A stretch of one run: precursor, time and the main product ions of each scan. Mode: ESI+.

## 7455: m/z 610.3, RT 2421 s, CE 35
ProductMz | INTENSITY
---: | ---:
174.1 | 3.7
195.1 | 16.6
236.1 | 9.2
365.2 | 13.2
366.2 | 5.0
368.2 | 10.9
397.2 | 100.0
398.2 | 26.3
434.2 | 4.0
436.1 | 14.0
448.2 | 98.2
449.2 | 25.1
577.3 | 24.9
578.3 | 9.1
591.4 | 3.3
592.3 | 3.1

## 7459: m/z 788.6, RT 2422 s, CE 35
ProductMz | INTENSITY
---: | ---:
311.1 | 19.9
366.6 | 32.0
390.1 | 8.6
465.5 | 5.2
504.3 | 100.0
506.3 | 80.3
507.0 | 4.5
524.5 | 30.1
571.4 | 34.6
602.5 | 12.5
603.5 | 61.9
626.4 | 9.2
646.8 | 11.4
687.9 | 12.0
690.6 | 6.9
718.3 | 19.4
743.4 | 38.4

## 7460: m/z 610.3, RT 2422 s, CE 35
ProductMz | INTENSITY
---: | ---:
195.1 | 17.3
236.2 | 9.1
365.2 | 12.8
366.3 | 4.6
368.2 | 12.8
397.3 | 100.0
398.3 | 24.0
434.2 | 3.6
436.1 | 14.1
437.2 | 3.2
448.2 | 99.2
449.2 | 21.5
577.2 | 24.7
578.2 | 9.1
592.2 | 3.2

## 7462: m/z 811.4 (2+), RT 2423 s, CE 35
ProductMz | INTENSITY
---: | ---:
666.0 | 25.4
667.0 | 5.5
680.0 | 66.9
680.9 | 13.0
722.6 | 17.0
723.4 | 4.7
727.6 | 5.5
736.5 | 100.0
737.4 | 18.8
787.8 | 8.5
788.6 | 12.6
793.2 | 7.8
794.1 | 3.8
994.3 | 4.7
995.4 | 3.7
1065.4 | 8.2
1066.4 | 5.6
1164.5 | 19.5
1165.5 | 13.0
1166.5 | 3.5
1221.5 | 10.1
1222.5 | 8.2

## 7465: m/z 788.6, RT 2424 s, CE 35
ProductMz | INTENSITY
---: | ---:
464.1 | 9.0
478.4 | 5.9
488.3 | 3.3
500.0 | 3.7
502.5 | 8.4
504.2 | 100.0
506.4 | 29.5
522.5 | 4.7
524.3 | 28.5
525.2 | 9.4
532.4 | 29.2
602.6 | 14.4
603.6 | 14.5
605.1 | 16.8
609.5 | 7.7
626.1 | 5.1
645.4 | 4.0
646.1 | 9.1
647.3 | 11.6
690.3 | 6.9

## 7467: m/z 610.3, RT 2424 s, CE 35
ProductMz | INTENSITY
---: | ---:
174.1 | 3.2
192.2 | 3.2
195.2 | 18.0
224.1 | 3.0
236.2 | 8.6
365.2 | 17.3
366.3 | 5.3
368.2 | 9.4
397.2 | 96.2
398.2 | 25.5
434.3 | 3.5
436.1 | 10.5
448.2 | 100.0
449.3 | 25.2
577.2 | 22.5
578.3 | 9.2
592.2 | 3.1

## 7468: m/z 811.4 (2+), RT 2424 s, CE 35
ProductMz | INTENSITY
---: | ---:
308.4 | 4.2
665.7 | 8.7
666.5 | 18.5
680.0 | 61.9
681.0 | 14.0
722.3 | 8.5
723.0 | 15.3
727.8 | 10.4
736.5 | 100.0
737.4 | 23.8
787.8 | 5.6
788.4 | 13.1
793.0 | 6.0
794.0 | 6.8
1065.3 | 7.7
1066.4 | 7.0
1164.4 | 18.8
1165.5 | 15.8
1166.5 | 5.4
1221.5 | 8.8
1222.5 | 8.9
1223.4 | 3.8

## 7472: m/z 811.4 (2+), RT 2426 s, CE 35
ProductMz | INTENSITY
---: | ---:
666.1 | 24.1
667.0 | 5.0
680.0 | 79.2
681.0 | 12.1
722.5 | 18.0
723.5 | 4.3
727.7 | 6.0
736.5 | 100.0
737.4 | 21.9
787.7 | 6.1
788.5 | 10.6
793.1 | 7.8
794.0 | 4.6
994.3 | 5.5
995.4 | 3.8
1065.4 | 8.7
1066.5 | 7.6
1164.4 | 20.6
1165.4 | 16.9
1166.4 | 4.5
1221.5 | 11.9
1222.5 | 9.2

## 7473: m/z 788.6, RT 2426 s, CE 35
ProductMz | INTENSITY
---: | ---:
445.4 | 5.9
454.9 | 5.6
476.2 | 13.7
496.4 | 10.9
504.4 | 47.0
506.5 | 62.5
522.5 | 11.0
524.4 | 100.0
601.2 | 6.4
603.0 | 77.4
603.9 | 11.7
605.6 | 39.2
617.4 | 19.2
671.1 | 22.1
676.5 | 28.8
699.0 | 17.1
710.6 | 39.8
733.9 | 11.8
736.4 | 20.3
770.5 | 8.6

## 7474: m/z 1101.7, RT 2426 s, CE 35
ProductMz | INTENSITY
---: | ---:
339.1 | 7.2
391.2 | 3.8
485.3 | 14.6
486.2 | 6.9
504.3 | 4.4
598.3 | 3.1
607.3 | 8.1
632.2 | 3.2
647.3 | 24.3
665.2 | 100.0
891.3 | 3.1
892.2 | 6.2
970.4 | 4.4
988.4 | 3.9
1043.4 | 17.9
1083.6 | 23.4

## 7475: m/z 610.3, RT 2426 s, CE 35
ProductMz | INTENSITY
---: | ---:
174.2 | 3.1
195.2 | 18.4
224.3 | 3.1
236.1 | 8.3
365.2 | 12.6
366.3 | 4.5
368.1 | 10.8
397.2 | 90.4
398.2 | 24.1
436.1 | 12.7
448.1 | 100.0
449.1 | 23.0
577.3 | 22.3
578.3 | 9.8

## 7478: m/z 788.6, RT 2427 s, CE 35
ProductMz | INTENSITY
---: | ---:
366.6 | 6.9
445.6 | 4.0
464.2 | 17.5
476.2 | 11.8
504.4 | 100.0
506.4 | 24.0
522.7 | 3.5
524.5 | 85.0
538.4 | 7.0
603.4 | 70.8
605.6 | 23.4
611.1 | 13.6
626.3 | 9.0
645.9 | 29.7
668.5 | 3.0
728.3 | 5.9
770.6 | 5.4

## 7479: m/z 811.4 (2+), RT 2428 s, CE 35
ProductMz | INTENSITY
---: | ---:
308.1 | 4.6
666.1 | 40.2
666.9 | 6.8
671.1 | 4.2
679.8 | 71.2
680.5 | 59.3
722.6 | 32.2
723.4 | 6.7
727.6 | 11.3
736.3 | 92.5
737.0 | 100.0
788.1 | 29.4
788.9 | 4.9
793.6 | 13.7
994.4 | 8.3
1065.4 | 15.9
1066.4 | 10.6
1164.5 | 31.9
1165.5 | 20.9
1166.4 | 8.3
1221.4 | 15.8
1222.5 | 15.6

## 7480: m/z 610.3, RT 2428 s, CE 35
ProductMz | INTENSITY
---: | ---:
174.1 | 3.1
195.1 | 16.6
236.2 | 8.9
365.2 | 12.6
366.2 | 5.0
368.1 | 10.3
397.3 | 100.0
398.2 | 24.9
434.2 | 3.4
436.1 | 13.2
437.1 | 3.2
448.2 | 99.4
449.2 | 23.8
577.2 | 24.5
578.3 | 7.7
592.3 | 3.4

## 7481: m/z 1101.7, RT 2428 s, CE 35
ProductMz | INTENSITY
---: | ---:
339.2 | 6.9
391.2 | 3.6
485.3 | 14.7
486.3 | 7.9
504.2 | 5.6
514.0 | 3.3
607.2 | 6.6
647.3 | 31.7
665.3 | 100.0
834.1 | 4.0
891.2 | 4.0
892.3 | 7.0
988.4 | 3.3
1043.3 | 15.4
1083.6 | 26.2

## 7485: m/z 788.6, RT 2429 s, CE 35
ProductMz | INTENSITY
---: | ---:
277.9 | 14.2
366.3 | 28.1
450.4 | 41.6
464.0 | 10.1
496.4 | 18.9
504.2 | 51.5
506.4 | 60.7
524.4 | 100.0
560.3 | 17.4
601.6 | 10.3
603.6 | 65.0
605.6 | 14.0
626.3 | 27.1
646.5 | 31.8

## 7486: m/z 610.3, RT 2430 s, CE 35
ProductMz | INTENSITY
---: | ---:
174.2 | 4.1
195.1 | 16.5
224.2 | 3.4
236.2 | 9.5
365.2 | 14.8
366.3 | 5.8
368.1 | 10.2
397.2 | 97.6
398.3 | 22.3
436.1 | 11.7
448.1 | 100.0
449.2 | 25.0
577.2 | 23.4
578.2 | 8.8

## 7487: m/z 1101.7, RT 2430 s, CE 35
ProductMz | INTENSITY
---: | ---:
339.2 | 5.9
372.3 | 3.1
391.1 | 4.2
485.2 | 16.6
486.2 | 10.2
504.1 | 5.2
536.3 | 3.0
607.2 | 12.5
619.3 | 3.1
632.3 | 4.5
647.2 | 30.5
665.2 | 100.0
833.8 | 3.3
891.5 | 7.4
892.4 | 3.6
970.4 | 4.6
1043.3 | 21.6
1083.5 | 23.3

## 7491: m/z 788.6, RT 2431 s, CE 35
ProductMz | INTENSITY
---: | ---:
291.5 | 3.7
445.4 | 36.0
504.6 | 16.6
506.6 | 79.2
507.4 | 9.0
523.7 | 9.6
524.3 | 75.9
602.3 | 21.4
603.4 | 100.0
605.4 | 29.7
608.6 | 10.2
615.5 | 13.1
647.8 | 6.1
716.3 | 6.6
729.8 | 6.1
742.8 | 20.9
753.2 | 4.9
755.6 | 4.9
770.2 | 22.8

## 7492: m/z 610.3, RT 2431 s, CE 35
ProductMz | INTENSITY
---: | ---:
174.1 | 3.5
195.1 | 17.0
224.2 | 3.6
236.2 | 10.4
365.2 | 14.2
366.3 | 5.5
368.2 | 10.3
397.2 | 96.4
398.3 | 24.9
436.1 | 14.9
448.2 | 100.0
449.2 | 21.5
577.2 | 23.3
578.3 | 10.3

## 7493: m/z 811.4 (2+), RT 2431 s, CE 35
ProductMz | INTENSITY
---: | ---:
666.0 | 22.7
666.9 | 5.8
680.0 | 66.2
680.9 | 13.2
722.3 | 7.1
723.0 | 13.4
727.7 | 5.2
736.6 | 100.0
737.4 | 19.6
787.8 | 8.9
788.6 | 15.4
793.1 | 6.8
794.1 | 4.4
994.4 | 6.5
995.3 | 4.5
1065.4 | 9.0
1066.4 | 8.5
1164.5 | 21.5
1165.5 | 13.5
1166.5 | 5.2
1221.5 | 10.0
1222.4 | 7.8

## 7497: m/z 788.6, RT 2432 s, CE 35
ProductMz | INTENSITY
---: | ---:
487.5 | 14.1
496.0 | 13.6
504.1 | 84.4
504.8 | 19.4
506.5 | 87.1
518.4 | 18.4
522.3 | 49.3
524.4 | 84.4
603.5 | 100.0
608.7 | 27.9
646.2 | 11.6
709.3 | 34.6
710.2 | 15.0
714.6 | 28.8
770.3 | 37.5

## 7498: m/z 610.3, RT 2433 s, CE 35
ProductMz | INTENSITY
---: | ---:
195.2 | 18.6
236.2 | 8.8
365.2 | 14.1
366.3 | 7.2
368.1 | 11.4
397.2 | 97.5
398.2 | 25.4
436.1 | 13.7
448.2 | 100.0
449.2 | 22.8
577.3 | 21.3
578.3 | 10.4

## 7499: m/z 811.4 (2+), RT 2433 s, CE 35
ProductMz | INTENSITY
---: | ---:
665.7 | 9.4
666.4 | 14.4
680.1 | 69.2
681.0 | 9.3
722.6 | 17.9
723.5 | 4.9
727.7 | 6.3
736.5 | 100.0
737.4 | 19.2
787.8 | 7.7
788.4 | 12.1
793.1 | 6.5
794.0 | 4.7
994.3 | 5.4
1065.4 | 8.9
1066.4 | 6.6
1164.5 | 21.3
1165.5 | 14.8
1166.5 | 4.1
1221.5 | 10.5
1222.5 | 8.3
1223.6 | 3.6

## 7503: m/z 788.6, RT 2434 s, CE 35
ProductMz | INTENSITY
---: | ---:
483.2 | 16.5
504.0 | 13.9
504.6 | 35.6
506.5 | 52.9
507.5 | 17.9
524.3 | 100.0
603.4 | 48.8
605.5 | 54.0
727.2 | 20.1
736.3 | 32.3
737.0 | 30.4
770.6 | 8.8

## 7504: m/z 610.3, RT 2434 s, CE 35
ProductMz | INTENSITY
---: | ---:
174.1 | 3.2
195.1 | 18.6
196.3 | 3.2
224.1 | 3.6
236.2 | 8.2
348.2 | 3.3
365.2 | 15.0
366.1 | 5.9
368.1 | 9.9
369.2 | 3.0
397.2 | 94.5
398.2 | 28.5
436.1 | 14.7
448.2 | 100.0
449.3 | 30.0
577.2 | 22.6
578.3 | 9.6
591.4 | 3.8
592.2 | 3.8

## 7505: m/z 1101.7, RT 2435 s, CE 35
ProductMz | INTENSITY
---: | ---:
339.2 | 5.7
391.2 | 3.2
485.3 | 14.1
486.3 | 8.6
504.3 | 3.9
514.4 | 3.1
536.1 | 3.6
607.2 | 10.8
632.4 | 3.2
647.3 | 26.9
665.2 | 100.0
891.3 | 5.1
892.3 | 5.1
970.3 | 3.5
988.3 | 3.8
1043.3 | 16.1
1083.5 | 22.9

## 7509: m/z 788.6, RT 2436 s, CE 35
ProductMz | INTENSITY
---: | ---:
335.1 | 19.0
491.4 | 19.4
503.6 | 43.6
504.4 | 45.0
506.6 | 46.5
523.0 | 13.5
524.3 | 41.4
603.4 | 100.0
604.6 | 23.1
605.7 | 8.9
626.3 | 6.9
646.6 | 7.6
647.5 | 17.0
690.6 | 8.4
774.3 | 17.0

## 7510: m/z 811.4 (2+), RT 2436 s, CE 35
ProductMz | INTENSITY
---: | ---:
308.2 | 5.7
666.1 | 24.4
667.0 | 4.9
679.8 | 53.1
680.5 | 49.3
722.6 | 23.1
723.5 | 5.6
728.0 | 8.4
736.2 | 60.9
737.0 | 100.0
788.1 | 18.4
793.2 | 9.7
793.9 | 5.6
994.3 | 6.6
995.4 | 4.6
1065.4 | 12.3
1066.5 | 5.6
1164.4 | 26.5
1165.4 | 21.7
1166.5 | 5.4
1221.5 | 12.1
1222.5 | 9.0

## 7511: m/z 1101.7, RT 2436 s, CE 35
ProductMz | INTENSITY
---: | ---:
339.2 | 7.2
391.2 | 5.9
485.2 | 21.2
486.1 | 9.5
504.2 | 5.5
514.2 | 4.9
607.3 | 11.7
632.3 | 4.5
647.4 | 29.4
665.3 | 100.0
891.3 | 5.2
892.4 | 4.0
988.4 | 3.3
1043.3 | 20.8
1083.6 | 23.8

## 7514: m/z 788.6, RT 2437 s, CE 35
ProductMz | INTENSITY
---: | ---:
446.5 | 10.4
504.2 | 100.0
506.4 | 70.8
507.3 | 10.4
522.5 | 8.5
524.5 | 64.0
532.4 | 7.8
544.6 | 12.9
603.6 | 33.0
605.7 | 5.7
608.6 | 7.4
646.2 | 13.0
666.3 | 10.5
690.3 | 11.4
763.8 | 6.1
764.6 | 6.9
768.3 | 22.5
770.1 | 17.5

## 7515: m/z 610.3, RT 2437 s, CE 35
ProductMz | INTENSITY
---: | ---:
174.1 | 3.7
192.2 | 3.0
195.1 | 16.4
224.2 | 3.4
236.2 | 9.0
365.3 | 13.7
366.2 | 4.7
368.2 | 10.3
397.2 | 99.6
398.2 | 22.1
434.3 | 3.4
436.1 | 12.9
448.2 | 100.0
449.3 | 22.1
577.2 | 23.9
578.3 | 8.8
592.2 | 3.2

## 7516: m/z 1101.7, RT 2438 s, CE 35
ProductMz | INTENSITY
---: | ---:
339.2 | 3.4
391.3 | 5.1
485.3 | 15.8
486.2 | 8.2
504.2 | 5.3
514.2 | 4.8
598.2 | 3.1
607.2 | 9.4
647.2 | 27.7
665.2 | 100.0
859.4 | 3.6
891.4 | 7.4
892.3 | 6.3
988.5 | 3.3
1043.3 | 15.0
1083.6 | 23.7

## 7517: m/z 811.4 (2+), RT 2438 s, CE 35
ProductMz | INTENSITY
---: | ---:
308.3 | 3.4
456.2 | 3.3
665.7 | 11.0
666.5 | 13.9
680.0 | 70.9
680.9 | 9.6
722.3 | 9.6
723.0 | 9.8
727.6 | 6.9
736.5 | 100.0
737.3 | 19.5
788.1 | 15.2
788.9 | 3.9
793.1 | 8.5
994.4 | 5.1
1065.4 | 9.1
1066.4 | 5.5
1164.5 | 22.8
1165.5 | 16.1
1166.5 | 3.8
1221.5 | 10.1
1222.5 | 9.8

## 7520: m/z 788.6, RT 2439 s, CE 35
ProductMz | INTENSITY
---: | ---:
366.5 | 6.6
469.3 | 5.3
504.4 | 100.0
506.6 | 14.0
524.4 | 49.0
554.0 | 30.4
603.5 | 97.7
605.3 | 12.3
608.4 | 16.3
647.1 | 14.1
752.7 | 3.6
770.5 | 12.2

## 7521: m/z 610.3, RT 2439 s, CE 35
ProductMz | INTENSITY
---: | ---:
174.2 | 3.3
195.2 | 19.0
236.2 | 9.6
365.2 | 13.0
366.3 | 4.7
368.2 | 10.1
369.2 | 3.1
397.2 | 93.8
398.3 | 26.6
404.2 | 3.2
434.2 | 3.2
436.1 | 11.0
437.2 | 3.1
448.1 | 100.0
449.3 | 27.3
577.2 | 24.6
578.3 | 8.0

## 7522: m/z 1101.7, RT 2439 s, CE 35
ProductMz | INTENSITY
---: | ---:
339.2 | 6.7
391.2 | 5.3
485.2 | 14.7
486.3 | 9.5
504.4 | 4.0
514.2 | 4.1
607.3 | 12.2
619.2 | 3.6
632.3 | 3.5
646.7 | 3.0
647.3 | 28.1
665.2 | 100.0
745.2 | 3.0
891.3 | 6.8
892.4 | 5.8
970.4 | 3.3
988.3 | 5.6
1043.3 | 19.5
1083.5 | 22.4

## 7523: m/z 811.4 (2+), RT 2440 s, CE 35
ProductMz | INTENSITY
---: | ---:
666.1 | 37.7
666.9 | 6.0
679.8 | 63.1
680.5 | 68.1
722.6 | 31.5
723.5 | 5.6
727.6 | 7.4
728.4 | 7.4
736.2 | 97.8
737.0 | 100.0
788.1 | 23.3
788.9 | 7.3
793.1 | 18.6
994.3 | 7.4
995.5 | 6.0
1065.4 | 13.4
1066.4 | 9.6
1164.4 | 34.3
1165.5 | 27.5
1166.5 | 5.7
1221.4 | 17.7
1222.5 | 13.9

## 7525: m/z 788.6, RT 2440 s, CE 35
ProductMz | INTENSITY
---: | ---:
446.2 | 11.7
473.7 | 9.2
475.3 | 30.1
502.2 | 14.5
504.3 | 73.2
506.4 | 54.7
524.3 | 41.5
601.5 | 6.0
603.4 | 100.0
646.5 | 14.8
647.3 | 22.3
700.9 | 46.3

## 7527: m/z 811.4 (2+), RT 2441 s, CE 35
ProductMz | INTENSITY
---: | ---:
308.3 | 4.0
666.1 | 24.4
666.9 | 3.3
680.0 | 69.4
681.1 | 10.7
722.3 | 8.3
723.0 | 12.9
727.7 | 5.5
728.5 | 3.3
736.5 | 100.0
737.4 | 17.1
787.7 | 6.5
788.5 | 12.9
793.2 | 5.8
794.0 | 5.0
994.3 | 5.3
1065.3 | 9.0
1066.4 | 6.5
1164.5 | 20.2
1165.5 | 14.6
1221.4 | 9.9
1222.5 | 8.0

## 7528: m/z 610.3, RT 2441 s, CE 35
ProductMz | INTENSITY
---: | ---:
174.1 | 3.4
195.1 | 18.9
236.2 | 8.3
365.2 | 14.3
366.2 | 6.4
368.2 | 10.0
397.2 | 90.4
398.2 | 28.3
434.2 | 3.8
436.2 | 12.2
437.2 | 3.7
448.2 | 100.0
449.3 | 26.8
577.2 | 21.6
578.2 | 10.3

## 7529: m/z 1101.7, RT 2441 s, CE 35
ProductMz | INTENSITY
---: | ---:
339.1 | 6.2
372.2 | 3.5
485.3 | 16.4
486.2 | 9.8
504.3 | 5.8
514.2 | 4.3
536.3 | 4.2
598.3 | 3.7
607.3 | 8.9
632.3 | 3.0
647.2 | 28.2
665.2 | 100.0
745.2 | 3.9
834.2 | 3.4
874.0 | 4.6
891.4 | 7.6
892.2 | 5.4
970.4 | 4.4
1043.3 | 17.1
1083.6 | 28.0

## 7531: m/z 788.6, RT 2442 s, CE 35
ProductMz | INTENSITY
---: | ---:
300.2 | 13.1
441.0 | 11.1
504.3 | 100.0
506.5 | 20.6
522.7 | 5.2
524.4 | 98.4
536.2 | 7.8
553.3 | 30.1
559.4 | 16.3
570.3 | 14.7
589.8 | 15.1
603.6 | 43.8
605.3 | 8.8
626.2 | 6.5
635.5 | 7.9
645.5 | 6.5
646.4 | 10.3
736.4 | 43.6
739.3 | 9.9
742.7 | 9.9
760.3 | 6.0
769.4 | 13.9

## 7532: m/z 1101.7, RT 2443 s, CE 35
ProductMz | INTENSITY
---: | ---:
339.1 | 5.6
391.2 | 4.9
485.3 | 17.2
486.1 | 9.8
504.3 | 4.0
607.2 | 8.9
632.1 | 4.1
647.3 | 26.5
665.3 | 100.0
745.4 | 3.3
891.4 | 4.5
892.4 | 5.2
988.3 | 4.7
1043.4 | 17.5
1083.4 | 21.7

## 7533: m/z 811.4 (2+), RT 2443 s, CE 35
ProductMz | INTENSITY
---: | ---:
308.3 | 4.8
666.1 | 32.7
667.0 | 5.9
679.8 | 46.3
680.5 | 59.4
722.6 | 26.2
723.4 | 6.8
728.1 | 10.2
736.3 | 65.7
737.0 | 100.0
788.1 | 19.5
788.9 | 4.7
793.0 | 8.0
793.9 | 8.1
994.4 | 6.4
1065.4 | 12.6
1066.4 | 9.1
1164.5 | 28.2
1165.5 | 23.9
1166.4 | 6.2
1221.5 | 12.0
1222.5 | 13.2

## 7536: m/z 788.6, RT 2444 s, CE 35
ProductMz | INTENSITY
---: | ---:
348.0 | 7.7
445.5 | 7.8
478.5 | 5.3
500.3 | 4.8
504.4 | 100.0
506.5 | 22.3
522.0 | 3.2
524.3 | 92.7
525.4 | 6.1
570.8 | 8.3
578.4 | 8.6
602.5 | 7.4
603.4 | 34.5
626.5 | 7.4
628.6 | 4.0
646.3 | 24.4
647.6 | 8.2
709.3 | 12.0
728.5 | 17.9
770.0 | 6.6
772.6 | 15.6

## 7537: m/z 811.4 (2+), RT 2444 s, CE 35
ProductMz | INTENSITY
---: | ---:
666.1 | 19.8
667.0 | 4.4
680.1 | 65.7
681.0 | 11.5
722.6 | 21.2
723.5 | 3.8
727.5 | 3.8
728.1 | 4.2
736.6 | 100.0
737.5 | 15.0
787.7 | 5.3
788.5 | 11.4
793.1 | 7.0
994.3 | 5.1
995.4 | 3.5
1065.4 | 8.4
1066.4 | 7.4
1164.4 | 18.5
1165.5 | 14.6
1166.5 | 3.5
1221.5 | 9.3
1222.5 | 8.3

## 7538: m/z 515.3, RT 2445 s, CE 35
ProductMz | INTENSITY
---: | ---:
241.2 | 25.6
279.1 | 31.3
287.3 | 72.1
311.1 | 12.4
345.9 | 27.1
353.3 | 14.7
366.6 | 13.6
423.1 | 12.5
437.5 | 100.0
443.5 | 24.4
461.6 | 70.8
479.3 | 84.2
497.2 | 60.2
501.4 | 26.4

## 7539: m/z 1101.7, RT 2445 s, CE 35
ProductMz | INTENSITY
---: | ---:
339.2 | 6.6
391.2 | 4.5
485.2 | 20.8
486.1 | 8.4
504.3 | 6.6
514.3 | 4.0
607.3 | 12.5
632.2 | 3.2
647.2 | 30.2
665.3 | 100.0
745.4 | 5.1
859.4 | 3.5
891.4 | 5.7
892.2 | 5.3
970.5 | 4.7
988.4 | 3.9
1043.3 | 15.0
1083.5 | 27.7

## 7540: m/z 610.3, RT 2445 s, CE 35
ProductMz | INTENSITY
---: | ---:
174.2 | 3.3
195.1 | 16.0
236.2 | 9.5
365.3 | 12.7
366.3 | 5.0
368.1 | 11.3
397.3 | 100.0
398.3 | 21.6
436.1 | 14.7
448.2 | 94.1
449.2 | 21.9
577.2 | 22.1
578.3 | 8.2
592.3 | 3.1

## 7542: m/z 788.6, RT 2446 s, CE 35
ProductMz | INTENSITY
---: | ---:
305.4 | 6.2
313.3 | 11.7
502.2 | 6.9
504.3 | 100.0
506.4 | 41.8
524.4 | 75.5
526.3 | 3.2
553.9 | 25.1
573.3 | 12.2
603.5 | 34.8
605.3 | 13.9
644.4 | 16.7
646.6 | 4.2
685.4 | 18.1
728.2 | 5.1
729.2 | 8.5
736.6 | 18.3
744.4 | 29.6
769.6 | 8.4

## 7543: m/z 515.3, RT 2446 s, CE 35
ProductMz | INTENSITY
---: | ---:
179.2 | 20.0
191.4 | 8.0
232.8 | 8.0
234.2 | 13.5
259.1 | 13.7
303.3 | 6.1
341.3 | 30.0
352.8 | 41.2
367.4 | 23.1
369.5 | 24.6
403.0 | 12.6
410.4 | 25.9
441.8 | 46.6
461.3 | 16.8
497.4 | 100.0

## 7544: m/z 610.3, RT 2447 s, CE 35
ProductMz | INTENSITY
---: | ---:
174.1 | 3.4
195.1 | 16.7
236.1 | 9.1
365.2 | 14.4
366.2 | 4.6
368.2 | 10.7
397.2 | 100.0
398.3 | 25.1
436.1 | 14.4
448.2 | 97.3
449.2 | 24.5
577.2 | 23.5
578.2 | 8.3
592.3 | 3.3

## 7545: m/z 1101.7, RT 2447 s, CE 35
ProductMz | INTENSITY
---: | ---:
339.2 | 7.0
391.2 | 4.0
485.3 | 15.4
486.2 | 11.5
504.3 | 6.2
514.3 | 3.5
598.4 | 3.3
607.3 | 9.3
647.2 | 28.7
665.2 | 100.0
891.2 | 4.9
892.2 | 5.7
970.3 | 6.0
988.3 | 4.6
1043.2 | 21.6
1083.6 | 26.3

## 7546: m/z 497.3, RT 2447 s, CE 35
ProductMz | INTENSITY
---: | ---:
159.2 | 7.0
173.3 | 8.2
183.1 | 6.5
185.2 | 5.9
187.2 | 4.8
197.2 | 5.1
201.2 | 5.0
241.3 | 4.7
243.2 | 9.5
261.3 | 19.1
303.2 | 6.9
315.3 | 4.9
317.3 | 6.4
327.3 | 4.7
335.2 | 100.0
351.3 | 11.8
369.3 | 13.6
377.3 | 5.1
405.3 | 4.6
443.3 | 23.4
461.3 | 12.4
479.2 | 22.9

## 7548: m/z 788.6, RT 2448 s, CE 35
ProductMz | INTENSITY
---: | ---:
265.3 | 5.6
370.8 | 3.6
464.3 | 10.7
504.4 | 96.3
506.0 | 23.0
506.6 | 30.8
513.1 | 3.9
524.3 | 100.0
599.2 | 5.5
603.4 | 38.2
605.4 | 19.2
609.3 | 7.4
612.2 | 3.3
627.2 | 3.6
646.9 | 21.1
647.8 | 11.3
660.5 | 19.6

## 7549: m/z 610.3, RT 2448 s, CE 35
ProductMz | INTENSITY
---: | ---:
195.2 | 17.4
236.2 | 9.4
365.2 | 13.8
366.2 | 5.3
368.2 | 11.5
397.2 | 96.4
398.2 | 24.0
436.1 | 12.9
448.2 | 100.0
449.1 | 26.0
577.2 | 20.7
578.3 | 10.3

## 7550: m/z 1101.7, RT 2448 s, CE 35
ProductMz | INTENSITY
---: | ---:
339.2 | 5.4
391.2 | 4.5
485.2 | 12.8
486.4 | 5.9
504.2 | 3.3
514.3 | 4.6
607.2 | 10.8
632.3 | 3.2
647.3 | 26.7
665.2 | 100.0
745.1 | 3.7
891.3 | 3.0
892.4 | 6.7
970.4 | 4.1
1043.3 | 16.3
1083.5 | 22.0

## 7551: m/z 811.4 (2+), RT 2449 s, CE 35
ProductMz | INTENSITY
---: | ---:
666.1 | 32.0
666.9 | 5.8
680.0 | 100.0
680.9 | 18.0
722.6 | 29.5
723.5 | 5.9
727.3 | 5.0
728.0 | 9.0
736.3 | 83.9
737.0 | 94.9
788.0 | 24.2
792.8 | 6.2
793.6 | 13.2
994.3 | 7.5
995.4 | 5.1
1065.4 | 16.2
1066.5 | 7.8
1164.4 | 33.8
1165.5 | 21.6
1166.6 | 5.8
1221.5 | 15.8
1222.5 | 14.2

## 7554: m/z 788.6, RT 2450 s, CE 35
ProductMz | INTENSITY
---: | ---:
313.2 | 4.3
424.3 | 6.0
445.4 | 4.6
455.4 | 11.6
504.4 | 100.0
506.4 | 39.0
523.7 | 12.6
524.6 | 12.7
540.2 | 3.5
594.3 | 8.5
601.3 | 7.3
603.4 | 58.4
604.9 | 6.2
605.7 | 21.0
714.9 | 5.9
725.3 | 6.5
771.7 | 3.5
772.6 | 5.4

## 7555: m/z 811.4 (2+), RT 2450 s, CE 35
ProductMz | INTENSITY
---: | ---:
308.1 | 3.2
666.1 | 21.8
666.9 | 5.3
680.0 | 67.6
681.0 | 11.3
722.3 | 6.5
723.0 | 15.2
727.6 | 8.9
736.5 | 100.0
737.4 | 16.0
788.1 | 14.3
793.2 | 9.9
794.2 | 3.4
994.5 | 3.8
1065.4 | 9.4
1066.4 | 6.2
1164.5 | 20.5
1165.5 | 15.8
1166.5 | 4.5
1221.4 | 11.2
1222.5 | 7.5
1223.5 | 3.4

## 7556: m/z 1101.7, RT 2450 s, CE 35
ProductMz | INTENSITY
---: | ---:
339.3 | 7.7
391.4 | 3.2
485.3 | 17.5
486.3 | 5.2
504.3 | 4.3
514.3 | 4.6
536.1 | 3.5
607.3 | 9.9
647.2 | 27.8
665.2 | 100.0
891.3 | 5.3
892.3 | 4.9
988.4 | 3.4
1043.4 | 17.3
1083.6 | 24.9

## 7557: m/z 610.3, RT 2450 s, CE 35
ProductMz | INTENSITY
---: | ---:
195.1 | 17.3
236.2 | 10.2
365.2 | 13.0
366.3 | 5.9
368.1 | 10.4
369.2 | 3.4
397.2 | 98.9
398.2 | 24.1
434.2 | 3.1
436.1 | 12.8
448.2 | 100.0
449.2 | 22.0
577.2 | 23.3
578.3 | 8.0
592.3 | 3.3

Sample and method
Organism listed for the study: Spinacia oleracea
Acquired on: LTQ-FT (Thermo Fisher Scientific)
Run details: cultivar: Nihon; organism: Spinacia oleracea; treatment: normal film; tissue: leaf
